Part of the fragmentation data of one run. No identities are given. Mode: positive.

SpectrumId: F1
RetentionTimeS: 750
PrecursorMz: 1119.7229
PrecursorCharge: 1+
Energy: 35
masses: [944.734,785.296]
heights: [1000,468]

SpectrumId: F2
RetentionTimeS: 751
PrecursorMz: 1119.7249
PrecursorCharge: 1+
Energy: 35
masses: [1047.708,1031.501,1073.901,872.588,1086.972]
heights: [1000,851,493,414,267]

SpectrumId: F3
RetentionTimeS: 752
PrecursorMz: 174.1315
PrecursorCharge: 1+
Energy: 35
masses: [156.110,157.131,114.105,132.970,132.150,146.041,128.134,130.168,141.962,118.136,154.161,150.840,144.183,115.877,160.134]
heights: [1000,657,621,411,288,215,211,209,147,117,115,70,61,45,40]

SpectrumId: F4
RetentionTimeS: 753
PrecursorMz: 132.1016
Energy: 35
masses: [86.112]
heights: [1000]

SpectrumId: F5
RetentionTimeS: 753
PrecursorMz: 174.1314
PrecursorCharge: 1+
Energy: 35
masses: [156.093,157.195,114.137,128.022,142.153,146.090,150.980,86.078,101.904]
heights: [1000,863,734,450,244,151,53,48,41]

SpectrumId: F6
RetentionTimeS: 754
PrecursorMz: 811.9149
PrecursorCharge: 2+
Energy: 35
masses: [736.984,680.227,788.607,681.042,1165.561,723.012,666.650,737.907,793.678,1066.482,802.207,1164.552,1166.556,728.178,1222.548,665.920]
heights: [1000,377,181,181,134,123,86,83,73,68,65,63,56,54,53,42]

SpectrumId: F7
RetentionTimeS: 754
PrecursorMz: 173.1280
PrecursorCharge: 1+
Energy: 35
masses: [132.027,155.115,130.059,115.041,131.155,117.076,149.829,127.165]
heights: [1000,579,137,89,87,75,73,53]

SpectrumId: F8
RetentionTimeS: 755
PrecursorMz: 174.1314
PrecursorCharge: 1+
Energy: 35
masses: [155.951,157.074,114.126,132.006,133.119,146.181,118.153,131.087,142.134,144.023,130.025]
heights: [1000,788,524,281,251,143,142,80,73,66,52]

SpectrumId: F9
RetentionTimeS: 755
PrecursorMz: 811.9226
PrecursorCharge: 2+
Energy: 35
masses: [736.791,680.271,737.524,681.060,788.547,1165.663,666.193,722.831,802.279,793.659,1066.462,1164.735,1222.638,1166.602,723.602,728.079,667.073,1067.424,995.498,1065.481,1223.656,789.466]
heights: [1000,511,506,275,239,181,156,120,115,96,88,86,83,71,69,68,52,51,49,48,44,42]

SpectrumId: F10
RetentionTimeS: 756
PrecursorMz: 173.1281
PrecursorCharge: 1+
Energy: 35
masses: [156.199,132.064]
heights: [1000,587]

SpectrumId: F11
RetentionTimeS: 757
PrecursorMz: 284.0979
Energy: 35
masses: [152.074]
heights: [1000]

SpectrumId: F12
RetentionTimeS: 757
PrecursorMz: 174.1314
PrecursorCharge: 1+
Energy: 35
masses: [156.164,132.152,128.116,164.972,114.060,150.903,118.052,145.106,159.180,113.117,148.183,139.146,153.164,86.022,110.080,142.106]
heights: [1000,561,417,407,354,145,139,131,115,74,70,69,67,65,47,40]

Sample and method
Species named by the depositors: Brassica oleracea var. capitata
Acquired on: LTQ-FT (Thermo Fisher Scientific)
This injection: organism: Brassica oleracea var. capitata; tissue: leaf; cultivar: Kinkei201gou
Study: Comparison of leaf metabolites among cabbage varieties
